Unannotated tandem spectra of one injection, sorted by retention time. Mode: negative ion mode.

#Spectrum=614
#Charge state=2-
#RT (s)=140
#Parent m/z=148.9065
# mass/charge | RelativeIntensity
57.975 | 584
59.971 | 48
148.907 | 1000

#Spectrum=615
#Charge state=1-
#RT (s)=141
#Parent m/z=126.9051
# mass/charge | RelativeIntensity
126.905 | 1000

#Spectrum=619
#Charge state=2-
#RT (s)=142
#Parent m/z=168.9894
# mass/charge | RelativeIntensity
57.061 | 5
79.957 | 18
80.965 | 14
91.632 | 7
91.634 | 7
136.955 | 29
168.990 | 1000

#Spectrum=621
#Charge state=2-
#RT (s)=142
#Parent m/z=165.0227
# mass/charge | RelativeIntensity
95.952 | 97
96.960 | 909
165.023 | 1000

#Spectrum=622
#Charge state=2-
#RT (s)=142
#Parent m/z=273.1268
# mass/charge | RelativeIntensity
96.960 | 1000
152.986 | 31
273.127 | 693
449.295 | 369
450.298 | 50

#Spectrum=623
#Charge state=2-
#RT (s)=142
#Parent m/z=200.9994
# mass/charge | RelativeIntensity
79.957 | 355
80.965 | 45
91.633 | 44
96.960 | 226
121.066 | 881
165.023 | 1000

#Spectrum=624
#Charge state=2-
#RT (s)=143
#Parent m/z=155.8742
# mass/charge | RelativeIntensity
57.975 | 461
85.004 | 14
155.874 | 1000

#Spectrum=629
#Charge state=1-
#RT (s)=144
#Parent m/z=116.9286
# mass/charge | RelativeIntensity
73.029 | 10
99.926 | 104
116.929 | 1000

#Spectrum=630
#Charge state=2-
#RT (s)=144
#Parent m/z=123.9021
# mass/charge | RelativeIntensity
123.902 | 1000

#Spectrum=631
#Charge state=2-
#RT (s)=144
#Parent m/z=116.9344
# mass/charge | RelativeIntensity
73.029 | 22
99.926 | 286
116.934 | 1000

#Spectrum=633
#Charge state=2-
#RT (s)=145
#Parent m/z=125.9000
# mass/charge | RelativeIntensity
91.633 | 7
125.900 | 1000

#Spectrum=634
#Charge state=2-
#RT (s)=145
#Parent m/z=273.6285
# mass/charge | RelativeIntensity
96.960 | 1000
98.956 | 32
273.629 | 240
449.295 | 312
450.298 | 124

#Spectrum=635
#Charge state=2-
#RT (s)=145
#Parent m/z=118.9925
# mass/charge | RelativeIntensity
65.560 | 29
76.970 | 36
91.633 | 128
94.197 | 31
97.676 | 35
118.993 | 1000
123.559 | 37
128.585 | 31
132.322 | 29
134.003 | 38

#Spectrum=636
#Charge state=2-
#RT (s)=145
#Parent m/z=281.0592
# mass/charge | RelativeIntensity
79.957 | 132
96.960 | 227
115.040 | 35
241.081 | 60
281.060 | 1000
464.313 | 33
465.289 | 25
482.162 | 56

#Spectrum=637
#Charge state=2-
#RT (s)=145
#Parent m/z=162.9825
# mass/charge | RelativeIntensity
63.314 | 36
65.686 | 39
72.856 | 39
102.541 | 40
103.262 | 41
118.993 | 1000
124.342 | 39
125.900 | 305
127.898 | 242
131.027 | 45

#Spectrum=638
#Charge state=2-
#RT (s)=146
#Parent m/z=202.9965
# mass/charge | RelativeIntensity
79.957 | 302
96.960 | 54
108.022 | 144
123.045 | 1000
165.023 | 219

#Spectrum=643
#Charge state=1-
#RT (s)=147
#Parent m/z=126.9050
# mass/charge | RelativeIntensity
126.905 | 1000
126.929 | 10

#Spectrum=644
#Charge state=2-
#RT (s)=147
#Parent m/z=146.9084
# mass/charge | RelativeIntensity
57.975 | 487
61.988 | 106
146.908 | 1000

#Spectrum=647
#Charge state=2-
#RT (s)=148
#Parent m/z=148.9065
# mass/charge | RelativeIntensity
57.975 | 600
59.971 | 50
148.907 | 1000

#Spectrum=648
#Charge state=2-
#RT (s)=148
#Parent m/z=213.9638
# mass/charge | RelativeIntensity
81.953 | 39
82.961 | 57
100.077 | 18
134.007 | 432
150.002 | 108
170.083 | 24
213.964 | 1000

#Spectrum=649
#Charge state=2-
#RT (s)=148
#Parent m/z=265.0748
# mass/charge | RelativeIntensity
59.013 | 35
96.960 | 1000
99.045 | 710
165.023 | 111

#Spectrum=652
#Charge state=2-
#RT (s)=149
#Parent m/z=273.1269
# mass/charge | RelativeIntensity
96.960 | 1000
273.127 | 585
449.295 | 323
450.298 | 50

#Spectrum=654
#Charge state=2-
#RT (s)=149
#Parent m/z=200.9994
# mass/charge | RelativeIntensity
67.866 | 36
91.632 | 45
96.960 | 278
121.066 | 156
125.097 | 37
131.351 | 37
140.937 | 40
143.962 | 46
165.023 | 1000
189.305 | 39

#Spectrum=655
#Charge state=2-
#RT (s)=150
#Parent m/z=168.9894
# mass/charge | RelativeIntensity
59.013 | 30
72.993 | 68
79.957 | 31
80.965 | 142
98.956 | 29
125.097 | 63
134.865 | 37
136.955 | 323
148.802 | 17
168.990 | 1000

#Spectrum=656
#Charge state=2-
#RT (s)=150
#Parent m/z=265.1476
# mass/charge | RelativeIntensity
59.013 | 22
91.632 | 18
96.960 | 480
99.045 | 377
165.023 | 57
265.148 | 1000

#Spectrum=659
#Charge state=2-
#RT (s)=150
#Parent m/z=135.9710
# mass/charge | RelativeIntensity
80.965 | 52
105.960 | 12
109.942 | 129
135.971 | 1000
140.949 | 6
142.110 | 5
152.133 | 5

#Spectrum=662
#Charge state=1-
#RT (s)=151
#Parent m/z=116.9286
# mass/charge | RelativeIntensity
73.029 | 9
99.926 | 115
116.929 | 1000

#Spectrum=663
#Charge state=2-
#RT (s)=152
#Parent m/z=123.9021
# mass/charge | RelativeIntensity
123.902 | 1000

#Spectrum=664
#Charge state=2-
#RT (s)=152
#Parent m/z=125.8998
# mass/charge | RelativeIntensity
71.434 | 7
125.900 | 1000

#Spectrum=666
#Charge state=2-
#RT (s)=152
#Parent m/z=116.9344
# mass/charge | RelativeIntensity
73.029 | 20
99.926 | 265
116.934 | 1000

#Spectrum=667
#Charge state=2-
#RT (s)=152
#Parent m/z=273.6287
# mass/charge | RelativeIntensity
96.960 | 1000
273.629 | 174
449.295 | 288
450.298 | 115

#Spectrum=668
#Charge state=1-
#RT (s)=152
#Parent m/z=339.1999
# mass/charge | RelativeIntensity
183.012 | 46
339.200 | 1000

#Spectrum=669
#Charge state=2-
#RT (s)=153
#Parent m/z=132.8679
# mass/charge | RelativeIntensity
59.690 | 5
67.582 | 6
79.478 | 7
91.633 | 7
91.811 | 6
107.478 | 7
112.487 | 6
126.123 | 6
132.868 | 1000
148.851 | 5

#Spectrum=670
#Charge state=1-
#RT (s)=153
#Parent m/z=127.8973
# mass/charge | RelativeIntensity
127.897 | 1000
128.035 | 10

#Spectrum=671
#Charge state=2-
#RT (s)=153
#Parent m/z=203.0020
# mass/charge | RelativeIntensity
79.957 | 94
123.045 | 1000
165.023 | 58
203.002 | 658

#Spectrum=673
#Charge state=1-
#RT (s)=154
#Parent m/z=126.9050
# mass/charge | RelativeIntensity
126.905 | 1000
126.929 | 9

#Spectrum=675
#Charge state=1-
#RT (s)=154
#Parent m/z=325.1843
# mass/charge | RelativeIntensity
183.012 | 49
325.185 | 1000

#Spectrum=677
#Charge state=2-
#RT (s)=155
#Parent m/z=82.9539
# mass/charge | RelativeIntensity
66.959 | 39
82.954 | 1000

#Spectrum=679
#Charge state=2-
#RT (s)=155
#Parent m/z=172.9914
# mass/charge | RelativeIntensity
68.791 | 6
69.412 | 7
79.957 | 69
82.263 | 6
93.034 | 143
107.279 | 6
113.019 | 6
135.795 | 6
172.992 | 1000
179.130 | 8

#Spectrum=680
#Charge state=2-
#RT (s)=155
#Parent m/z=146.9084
# mass/charge | RelativeIntensity
57.975 | 520
61.988 | 477
91.632 | 34
146.908 | 1000

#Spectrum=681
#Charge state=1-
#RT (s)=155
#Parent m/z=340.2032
# mass/charge | RelativeIntensity
183.012 | 18
184.016 | 17
340.204 | 1000

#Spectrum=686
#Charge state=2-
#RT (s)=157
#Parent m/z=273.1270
# mass/charge | RelativeIntensity
96.960 | 1000
273.127 | 775
449.295 | 389
450.298 | 64

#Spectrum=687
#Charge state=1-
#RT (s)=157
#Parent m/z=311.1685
# mass/charge | RelativeIntensity
183.012 | 50
311.169 | 1000

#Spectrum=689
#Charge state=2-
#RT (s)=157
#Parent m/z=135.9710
# mass/charge | RelativeIntensity
80.965 | 56
91.634 | 6
105.960 | 25
109.942 | 96
126.733 | 6
135.971 | 1000
146.596 | 5

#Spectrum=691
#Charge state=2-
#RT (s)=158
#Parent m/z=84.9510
# mass/charge | RelativeIntensity
68.956 | 34
84.951 | 1000

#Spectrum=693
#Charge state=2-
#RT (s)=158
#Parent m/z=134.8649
# mass/charge | RelativeIntensity
52.183 | 5
82.924 | 5
84.961 | 5
99.727 | 6
134.866 | 1000
137.176 | 5
139.846 | 5
149.062 | 6

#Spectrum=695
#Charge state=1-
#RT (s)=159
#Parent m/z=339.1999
# mass/charge | RelativeIntensity
183.012 | 33
339.200 | 1000

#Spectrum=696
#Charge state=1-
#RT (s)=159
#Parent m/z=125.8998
# mass/charge | RelativeIntensity
125.900 | 1000
125.929 | 87

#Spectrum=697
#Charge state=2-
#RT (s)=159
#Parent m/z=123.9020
# mass/charge | RelativeIntensity
123.902 | 1000

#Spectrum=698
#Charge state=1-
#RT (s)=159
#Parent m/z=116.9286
# mass/charge | RelativeIntensity
73.029 | 11
99.926 | 107
116.929 | 1000

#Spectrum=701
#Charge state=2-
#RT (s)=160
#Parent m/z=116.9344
# mass/charge | RelativeIntensity
73.029 | 24
99.926 | 300
116.934 | 1000

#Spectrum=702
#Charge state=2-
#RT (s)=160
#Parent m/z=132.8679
# mass/charge | RelativeIntensity
91.632 | 10
91.634 | 6
132.868 | 1000

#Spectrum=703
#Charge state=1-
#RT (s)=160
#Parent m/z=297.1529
# mass/charge | RelativeIntensity
183.012 | 58
297.153 | 1000

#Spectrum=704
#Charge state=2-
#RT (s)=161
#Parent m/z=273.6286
# mass/charge | RelativeIntensity
96.960 | 1000
273.629 | 167
449.295 | 262
450.298 | 104

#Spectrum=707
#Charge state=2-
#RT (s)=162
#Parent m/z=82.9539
# mass/charge | RelativeIntensity
66.959 | 38
82.954 | 1000

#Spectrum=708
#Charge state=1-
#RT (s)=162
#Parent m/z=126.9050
# mass/charge | RelativeIntensity
126.905 | 1000
126.929 | 20

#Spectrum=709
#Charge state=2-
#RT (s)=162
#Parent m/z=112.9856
# mass/charge | RelativeIntensity
68.995 | 1000
112.986 | 85

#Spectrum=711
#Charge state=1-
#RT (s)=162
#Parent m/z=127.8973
# mass/charge | RelativeIntensity
66.042 | 6
68.031 | 7
72.067 | 9
113.028 | 9
127.897 | 1000

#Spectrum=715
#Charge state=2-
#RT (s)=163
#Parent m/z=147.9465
# mass/charge | RelativeIntensity
103.957 | 1000
147.947 | 62

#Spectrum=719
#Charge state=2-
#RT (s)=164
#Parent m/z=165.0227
# mass/charge | RelativeIntensity
95.952 | 35
96.960 | 1000
165.023 | 917

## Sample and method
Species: Mus musculus
MS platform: Thermo Exactive Plus Orbitrap
Genotype: wild type
Time: 9 h
Method: HILIC, negative mode
Material: bone marrow-derived macrophages
Treatment: LPS
Sample: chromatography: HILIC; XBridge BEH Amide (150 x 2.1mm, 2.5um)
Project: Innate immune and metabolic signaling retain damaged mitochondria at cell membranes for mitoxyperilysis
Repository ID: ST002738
